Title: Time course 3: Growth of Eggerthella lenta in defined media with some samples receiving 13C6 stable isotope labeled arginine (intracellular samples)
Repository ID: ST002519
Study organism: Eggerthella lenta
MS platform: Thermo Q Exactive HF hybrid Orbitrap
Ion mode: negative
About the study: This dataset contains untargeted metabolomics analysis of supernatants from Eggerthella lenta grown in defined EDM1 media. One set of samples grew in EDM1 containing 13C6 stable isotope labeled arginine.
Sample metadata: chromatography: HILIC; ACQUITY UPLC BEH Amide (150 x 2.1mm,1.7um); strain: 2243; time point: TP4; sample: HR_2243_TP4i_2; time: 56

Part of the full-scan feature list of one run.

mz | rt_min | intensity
85.030 | 1.65 | 2.0e4
91.000 | 1.65 | 2.0e4
139.007 | 1.65 | 1.9e4
183.033 | 1.65 | 1.8e4
263.920 | 1.65 | 1.6e4
146.932 | 1.65 | 1.5e4
187.908 | 1.65 | 1.4e4
98.949 | 1.67 | 5.4e4
334.864 | 1.67 | 2.4e4
112.991 | 1.67 | 1.8e4
194.082 | 1.67 | 1.7e4
260.916 | 1.67 | 1.4e4
132.075 | 1.68 | 2.0e5
115.004 | 1.68 | 1.9e5
184.062 | 1.68 | 8.2e4
229.108 | 1.68 | 2.9e4
71.014 | 1.68 | 2.8e4
300.201 | 1.68 | 2.2e4
213.994 | 1.68 | 2.0e4
214.868 | 1.68 | 1.7e4
302.899 | 1.68 | 1.4e4
189.113 | 1.69 | 4.5e4
197.049 | 1.69 | 4.3e4
230.996 | 1.69 | 2.8e4
335.891 | 1.69 | 2.3e4
190.939 | 1.69 | 2.2e4
102.934 | 1.69 | 2.1e4
181.018 | 1.69 | 1.8e4
231.945 | 1.69 | 1.6e4
143.952 | 1.69 | 1.4e4
136.895 | 1.69 | 1.4e4
68.996 | 1.70 | 1.8e5
159.887 | 1.70 | 5.3e4
161.885 | 1.70 | 3.1e4
138.860 | 1.70 | 2.4e4
198.114 | 1.70 | 1.6e4
498.785 | 1.70 | 1.5e4
386.842 | 1.71 | 5.6e4
264.944 | 1.71 | 3.5e4
188.942 | 1.72 | 5.0e4
214.938 | 1.72 | 2.8e4
241.969 | 1.72 | 1.8e4
350.868 | 1.72 | 1.7e4
347.872 | 1.72 | 1.7e4
112.040 | 1.72 | 1.6e4
130.051 | 1.74 | 1.3e5
141.868 | 1.74 | 1.2e5
275.880 | 1.74 | 3.8e4
203.937 | 1.74 | 2.9e4
146.905 | 1.74 | 2.9e4
212.016 | 1.74 | 2.7e4
124.991 | 1.74 | 2.2e4
171.066 | 1.74 | 2.2e4
241.828 | 1.74 | 1.8e4
391.872 | 1.74 | 1.6e4
137.005 | 1.75 | 1.9e5
61.979 | 1.75 | 4.8e4
192.933 | 1.75 | 2.8e4
93.029 | 1.75 | 2.7e4
325.863 | 1.75 | 2.3e4
214.820 | 1.75 | 2.3e4
403.832 | 1.75 | 1.7e4
297.869 | 1.75 | 1.6e4
207.012 | 1.75 | 1.4e4
335.862 | 1.76 | 1.9e4
200.031 | 1.78 | 1.5e5
138.033 | 1.78 | 1.1e5
251.029 | 1.78 | 8.3e4
143.865 | 1.78 | 7.4e4
234.934 | 1.78 | 6.5e4
144.046 | 1.78 | 6.2e4
190.978 | 1.78 | 3.8e4
236.930 | 1.78 | 3.8e4
353.849 | 1.78 | 3.4e4
135.011 | 1.78 | 3.1e4
337.862 | 1.78 | 1.9e4
484.791 | 1.78 | 1.5e4
94.981 | 1.78 | 1.5e4
173.082 | 1.79 | 1.6e5
185.866 | 1.79 | 8.7e4
388.842 | 1.79 | 3.0e4
340.837 | 1.79 | 2.9e4
148.943 | 1.79 | 2.5e4
340.855 | 1.79 | 2.3e4
326.830 | 1.79 | 2.1e4
214.892 | 1.79 | 1.9e4
354.032 | 1.79 | 1.6e4
122.025 | 1.79 | 1.5e4
103.040 | 1.80 | 7.3e4
137.067 | 1.81 | 7.2e4
199.887 | 1.81 | 5.3e4
102.934 | 1.81 | 2.6e4
219.930 | 1.81 | 1.5e4
245.903 | 1.81 | 1.5e4
277.877 | 1.81 | 1.5e4
315.834 | 1.82 | 3.6e4
146.906 | 1.82 | 2.7e4
241.831 | 1.82 | 2.1e4
100.961 | 1.82 | 1.7e4
164.035 | 1.82 | 1.6e4
